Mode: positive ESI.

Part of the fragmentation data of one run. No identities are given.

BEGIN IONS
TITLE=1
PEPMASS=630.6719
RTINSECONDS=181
89.057 709
102.064 175
124.076 195
133.081 999
144.072 369
166.084 250
177.106 579
221.131 153
628.655 400
628.990 345
END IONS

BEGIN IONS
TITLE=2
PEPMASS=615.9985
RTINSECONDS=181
89.057 696
102.064 203
124.076 206
133.081 999
144.072 364
166.084 259
177.106 561
221.130 154
613.981 357
614.317 427
END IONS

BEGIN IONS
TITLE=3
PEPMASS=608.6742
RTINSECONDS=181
89.057 656
102.064 290
124.076 245
133.081 999
144.072 214
166.084 164
177.106 426
180.096 349
303.160 195
317.139 328
END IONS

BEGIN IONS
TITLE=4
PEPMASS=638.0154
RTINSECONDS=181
87.042 103
89.057 598
102.064 210
124.076 228
133.081 999
144.072 270
166.084 226
177.106 448
188.097 125
221.131 116
END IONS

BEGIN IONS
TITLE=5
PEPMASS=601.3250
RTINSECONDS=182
89.057 656
102.064 190
124.077 182
133.082 999
144.072 442
166.084 270
177.106 572
221.130 151
599.305 256
599.643 244
END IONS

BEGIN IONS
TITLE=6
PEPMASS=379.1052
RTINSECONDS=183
95.084 17
131.001 22
145.062 18
151.036 42
233.075 34
248.077 20
257.183 21
283.132 16
346.260 18
379.105 999
END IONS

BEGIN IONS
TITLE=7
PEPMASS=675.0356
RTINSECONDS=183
89.058 102
133.083 184
144.073 100
166.087 33
177.107 103
188.099 40
672.685 75
673.021 87
673.354 35
675.027 999
END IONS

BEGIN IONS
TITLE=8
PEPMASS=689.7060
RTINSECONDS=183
89.058 80
124.077 36
133.083 169
144.073 69
166.086 57
177.108 94
687.359 74
687.694 62
688.028 40
689.701 999
END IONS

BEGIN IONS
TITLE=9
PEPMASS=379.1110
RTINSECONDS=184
123.116 135
137.059 172
145.049 220
151.037 161
151.071 127
157.098 116
161.098 150
166.087 143
245.074 143
379.110 999
END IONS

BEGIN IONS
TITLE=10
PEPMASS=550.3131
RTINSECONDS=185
89.059 131
133.084 191
151.074 107
177.109 97
299.172 999
300.176 309
378.119 114
423.245 122
547.321 111
548.325 104
END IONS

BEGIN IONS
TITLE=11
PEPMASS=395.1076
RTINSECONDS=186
137.059 8
151.039 68
151.075 11
217.045 8
261.042 8
272.126 127
273.130 12
279.052 8
380.082 7
395.107 999
END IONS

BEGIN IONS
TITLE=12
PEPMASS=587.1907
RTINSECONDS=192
137.059 210
151.039 999
175.039 345
299.138 177
339.086 221
463.139 259
464.217 619
465.224 305
466.232 592
587.188 185
END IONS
